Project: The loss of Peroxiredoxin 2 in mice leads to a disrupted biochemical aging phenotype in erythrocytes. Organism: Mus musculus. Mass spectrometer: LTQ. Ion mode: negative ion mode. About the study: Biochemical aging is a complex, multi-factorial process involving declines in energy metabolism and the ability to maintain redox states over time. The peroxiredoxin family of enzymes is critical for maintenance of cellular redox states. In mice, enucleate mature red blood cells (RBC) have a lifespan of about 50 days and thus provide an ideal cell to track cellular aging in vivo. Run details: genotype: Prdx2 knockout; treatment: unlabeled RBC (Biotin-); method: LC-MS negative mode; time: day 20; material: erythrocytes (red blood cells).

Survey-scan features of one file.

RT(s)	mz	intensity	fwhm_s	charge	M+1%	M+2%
300	701.3	1.9e3	6	-	-	-
301	474.1	1.0e4	3	-	-	-
301	273.0	3.0e3	3	-	-	-
301	397.3	2.9e3	6	-	-	-
301	433.2	2.2e3	4	-	-	-
301	389.3	2.2e3	4	-	-	-
301	802.4	1.6e3	3	-	-	-
301	508.4	1.4e3	5	-	-	-
301	266.4	1.2e4	2	-	-	-
301	504.2	9.3e3	2	-	-	-
301	326.4	5.8e3	5	-	-	-
301	226.2	4.3e3	4	-	-	-
301	412.0	3.4e3	3	-	-	-
301	454.5	1.9e3	6	-	-	-
301	288.6	1.7e3	5	-	-	-
301	444.2	1.4e3	3	-	-	-
302	325.2	1.1e4	2	-	-	-
302	832.0	2.4e3	3	-	-	-
302	490.4	1.5e3	3	-	-	-
302	871.3	1.4e3	7	-	-	-
302	118.2	4.2e3	14	-	-	-
302	480.3	3.6e3	3	-	-	-
302	382.9	2.5e3	7	-	-	-
302	380.4	2.4e3	2	-	-	-
302	366.4	2.2e3	8	-	-	-
302	350.0	1.6e3	5	-	-	-
303	203.1	3.5e3	11	-	-	-
303	847.4	2.3e3	6	-	-	-
303	274.6	2.2e3	3	-	-	-
303	469.3	1.7e3	6	-	-	-
303	459.3	1.6e3	3	-	-	-
303	513.1	1.6e3	6	-	-	-
303	420.9	1.6e3	2	-	-	-
303	520.2	1.5e3	3	-	-	-
303	470.4	1.5e3	4	-	-	-
303	396.4	2.6e3	5	-	-	-
303	479.0	1.9e3	3	-	-	-
303	426.3	1.8e3	9	-	-	-
303	499.4	1.7e3	2	-	-	-
303	433.4	1.5e3	2	-	-	-
303	453.4	1.3e3	3	-	-	-
303	407.4	1.4e4	1	1	27	-
303	758.3	7.1e3	3	1	38	-
303	344.1	4.9e3	3	-	-	-
303	262.2	1.8e3	4	-	-	-
303	442.3	1.6e3	5	-	-	-
303	762.4	1.5e3	4	-	-	-
304	298.4	9.9e3	3	-	-	-
304	387.3	5.6e3	3	1	37	-
304	372.9	4.3e3	5	-	-	-
304	420.2	3.6e3	3	-	-	-
304	757.8	2.9e3	4	-	-	-
304	431.3	2.4e3	2	-	-	-
304	511.1	2.2e3	3	-	-	-
304	684.4	2.1e3	4	1	56	-
304	706.4	1.9e3	4	-	-	-
304	498.1	1.8e3	6	-	-	-
304	821.1	1.5e3	5	1	74	-
304	500.4	1.4e3	4	-	-	-
304	292.0	1.4e4	2	-	-	-
304	449.3	8.9e3	2	-	-	-
304	414.0	7.4e3	2	-	-	-
304	221.2	4.1e3	3	-	-	-
304	415.1	3.9e3	7	-	-	-
304	497.6	3.6e3	3	-	-	-
304	510.4	3.2e3	3	1	37	-
304	383.4	2.7e3	2	-	-	-
304	410.7	2.0e3	5	-	-	-
304	379.8	1.9e3	4	-	-	-
304	382.3	1.8e3	7	-	-	-
304	501.4	1.7e3	2	-	-	-
304	614.7	1.6e3	4	-	-	-
304	515.3	1.4e3	4	-	-	-
305	267.3	1.1e4	3	-	-	-
305	377.3	8.9e3	2	-	-	-
305	210.1	5.1e3	14	-	-	-
305	459.7	2.7e3	3	-	-	-
305	423.0	2.4e3	3	-	-	-
305	260.3	2.4e3	3	-	-	-
305	544.2	2.4e3	2	-	-	-
305	648.1	1.9e3	4	-	-	-
305	398.8	4.4e3	3	-	-	-
305	714.2	3.8e3	3	-	-	-
305	427.0	2.2e3	2	-	-	-
305	385.4	1.8e3	6	-	-	-
305	677.4	1.7e3	5	-	-	-
305	743.1	1.7e3	4	-	-	-
305	810.3	1.7e3	6	-	-	-
305	570.4	1.6e3	3	-	-	-
306	266.4	1.1e4	3	-	-	-
306	429.0	3.2e3	6	-	-	-
306	400.1	3.2e3	3	-	-	-
306	810.7	2.3e3	4	-	-	-
306	441.9	2.2e3	3	-	-	-
306	288.2	2.0e3	3	-	-	-
306	350.5	1.5e3	4	-	-	-
306	553.1	1.4e3	4	-	-	-
306	466.9	1.4e3	4	-	-	-
306	489.9	1.4e3	3	-	-	-
306	336.0	7.1e3	3	-	-	-
